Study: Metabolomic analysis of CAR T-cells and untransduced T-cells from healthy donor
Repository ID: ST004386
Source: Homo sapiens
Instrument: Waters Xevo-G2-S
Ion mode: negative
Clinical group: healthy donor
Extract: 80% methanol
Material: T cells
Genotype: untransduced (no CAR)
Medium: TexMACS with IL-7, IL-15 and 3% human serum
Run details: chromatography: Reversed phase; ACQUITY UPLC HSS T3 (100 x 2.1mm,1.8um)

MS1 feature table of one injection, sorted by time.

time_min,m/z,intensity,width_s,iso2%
11.20,243.168,1.2e5,4,-
11.20,265.153,6.1e4,4,-
11.29,293.186,1.2e6,4,3
11.29,236.113,6.2e5,4,2
11.29,361.175,4.8e5,4,-
11.29,221.161,2.4e5,4,-
11.29,220.154,1.4e5,4,-
11.29,429.164,1.2e5,4,-
11.29,497.158,7.5e4,4,-
11.29,609.361,7.1e4,4,-
11.29,423.148,6.2e4,4,-
11.29,235.141,5.3e4,4,-
11.29,491.136,4.8e4,4,-
11.29,207.145,4.1e4,4,-
11.29,565.143,3.9e4,4,-
11.29,587.377,3.8e4,4,-
11.36,281.151,7.2e4,7,11
11.38,374.258,4.5e5,5,4
11.38,420.265,2.3e5,5,-
11.38,788.244,1.3e5,5,7
11.38,279.136,9.8e4,8,-
11.38,115.926,8.2e4,199,-
11.39,116.933,6.7e4,329,-
11.39,195.146,6.6e4,4,-
11.39,239.137,3.8e4,4,-
11.44,329.058,4.5e4,4,-
11.46,257.101,3.9e4,5,-
11.51,309.181,4.2e4,6,-
11.53,270.217,2.1e5,4,-
11.53,281.151,6.5e4,9,-
11.56,195.145,1.2e5,5,-
11.56,387.299,9.7e4,4,-
11.56,239.137,4.1e4,5,-
11.62,232.106,1.6e5,6,-
11.68,194.089,8.6e5,4,1
11.68,331.260,1.6e5,4,-
11.68,608.076,3.8e4,5,-
11.79,279.137,8.5e4,8,-
11.86,293.187,1.9e5,5,-
11.94,281.152,4.2e4,8,11
11.96,491.209,4.9e4,5,-
11.99,304.925,2.1e5,4,4
11.99,164.934,6.7e4,4,-
11.99,434.887,4.1e4,7,-
12.00,209.092,4.1e4,9,7
12.07,248.090,1.5e5,178,-
12.09,519.167,3.8e4,60,-
12.18,431.199,7.0e5,4,4
12.18,799.178,3.0e5,4,6
12.18,421.170,5.0e4,5,40
12.21,279.136,7.7e4,9,-
12.31,281.151,4.2e4,9,10
12.33,266.112,4.9e4,4,-
12.52,215.172,7.4e4,4,-
12.52,475.213,6.4e4,4,-
12.52,283.162,4.7e4,4,-
12.55,343.225,5.2e4,4,-
12.60,293.189,1.2e5,59,-
12.62,601.344,4.9e4,4,-
12.66,317.052,4.6e4,4,-
12.71,390.253,2.8e5,5,-
12.71,804.240,9.2e4,5,-
12.71,516.291,3.8e4,4,-
12.78,281.151,4.4e4,10,13
12.81,279.137,7.9e4,9,-
12.88,239.075,8.1e4,4,-
12.90,272.002,6.2e5,5,99
12.95,419.243,5.9e4,4,-
12.95,833.230,4.5e4,4,-
12.96,227.015,1.5e5,4,95
12.99,304.925,2.1e5,4,-
12.99,164.934,6.7e4,4,-
13.13,233.163,8.5e4,4,-
13.20,277.154,2.8e5,4,3
13.20,315.264,2.0e5,5,3
13.20,345.144,9.6e4,4,-
13.20,415.332,5.5e4,5,-
13.20,383.253,4.6e4,5,-
13.22,318.991,1.2e5,10,-
13.23,313.249,2.6e5,4,-
13.23,381.239,6.9e4,4,-
13.25,388.169,5.8e4,4,-
13.34,483.397,1.4e5,4,7
13.39,285.135,1.4e5,9,3
13.39,441.268,7.7e4,46,10
13.39,335.233,7.5e4,4,-
13.39,330.991,4.4e4,8,-
13.42,221.162,3.6e5,4,-
13.46,388.169,1.0e5,5,-
13.46,802.155,5.3e4,4,-
13.49,327.195,5.7e4,59,-
13.52,241.188,5.2e4,4,-
13.56,325.196,7.3e5,59,-
13.56,315.264,1.2e5,4,-
13.61,393.185,1.0e5,59,-
13.66,281.151,3.6e4,11,-
13.71,265.157,5.7e4,60,-
13.73,498.280,1.1e5,5,-
13.75,279.137,6.8e4,11,-
13.76,485.085,1.3e5,4,13
13.76,899.072,1.2e5,4,19
13.78,271.236,4.9e4,8,-
13.94,295.238,6.9e4,4,-
13.99,304.925,2.1e5,4,4
13.99,164.933,6.8e4,4,-
14.02,407.202,4.6e4,136,-
14.02,377.175,3.7e4,36,-
14.03,339.212,3.4e5,106,8
14.03,309.185,2.9e5,33,-
14.03,369.179,2.6e5,124,-
14.03,369.334,1.3e5,94,-
14.03,826.967,1.2e5,4,-
14.03,346.986,7.7e4,26,-
14.12,250.153,4.7e5,4,2
14.12,243.205,5.1e4,3,-
14.27,258.159,2.2e5,4,-
14.27,433.155,4.8e4,5,-
14.27,319.239,4.4e4,4,-
14.31,277.154,4.9e4,4,-
14.32,524.297,2.9e5,4,5
14.32,592.287,8.5e4,4,-
14.36,564.350,1.5e5,4,-
14.36,588.351,4.9e4,4,-
14.39,500.296,1.0e6,5,5
14.39,568.286,2.9e5,5,7
14.39,636.276,1.3e5,4,6
14.39,704.265,7.0e4,4,-
14.39,303.243,5.0e4,4,-
14.39,772.254,4.0e4,4,-
14.41,476.296,1.8e5,4,5
14.41,544.285,5.4e4,4,-
14.53,297.253,6.5e4,9,-
14.55,311.099,6.1e4,4,-
14.58,301.176,1.3e5,4,-
14.58,347.183,6.7e4,4,-
14.58,384.101,4.0e4,5,-
14.60,826.967,1.1e5,11,-
14.60,500.296,6.1e4,4,-
14.60,564.350,5.9e4,5,-
14.60,485.296,4.1e4,41,-
14.65,526.312,2.3e5,4,7
14.65,594.302,6.7e4,4,-
14.65,295.238,4.1e4,8,-
14.68,913.088,4.9e4,4,20
14.70,183.018,4.4e4,59,-
14.72,313.178,9.7e4,35,-
14.74,311.180,1.3e6,35,-
14.75,528.292,6.6e4,4,-
14.79,312.183,2.6e5,36,-
14.79,590.366,4.6e4,4,-
14.80,426.983,2.1e6,12,6
14.80,494.972,1.9e5,13,-
14.80,427.187,5.5e4,8,-
14.80,406.975,4.8e4,14,6
14.80,630.951,4.2e4,13,12
14.82,379.169,1.8e5,35,8
14.82,502.311,1.5e5,5,-
14.82,540.349,1.2e5,5,-
14.82,562.962,5.5e4,13,12
14.82,570.301,4.5e4,5,-
14.84,651.495,4.1e4,4,-
14.86,249.158,2.0e5,5,-
14.86,1081.475,4.8e4,4,-
14.86,641.112,4.3e4,4,-
14.91,447.159,5.0e4,67,-
14.91,515.149,4.1e4,76,-
14.92,218.994,2.3e5,109,-
14.94,299.269,7.4e4,9,-
14.99,304.925,2.2e5,4,-
14.99,160.983,1.4e5,4,-
14.99,164.933,6.5e4,4,-
15.00,848.950,1.6e5,42,-
15.04,168.996,3.6e5,11,-
15.09,540.349,1.7e5,4,6
15.09,608.341,4.4e4,4,-
15.11,566.366,9.7e4,5,-
15.11,367.202,4.6e4,4,-
15.14,478.311,1.1e5,5,-
15.16,387.169,5.5e4,5,-
15.21,528.329,1.2e5,5,-
15.21,596.318,3.9e4,5,-
15.24,369.255,7.6e4,3,-
15.33,566.366,1.2e5,5,7
15.33,634.358,3.6e4,7,-
15.35,271.237,3.9e4,5,-
15.36,478.311,3.9e4,4,-
15.52,369.994,4.1e6,26,-
15.52,168.996,3.1e6,27,-
15.52,370.335,3.4e5,28,-
15.52,346.987,3.4e5,27,-
15.52,370.242,3.2e5,27,-
15.52,373.877,1.9e5,24,-
15.52,373.788,1.7e5,26,-
15.52,370.468,1.4e5,19,-
15.52,372.837,1.4e5,19,-
15.52,371.412,1.4e5,15,-
15.52,372.659,1.4e5,20,-
15.52,374.929,9.2e4,9,-
15.52,542.943,6.6e4,23,-
15.52,169.228,4.8e4,13,-
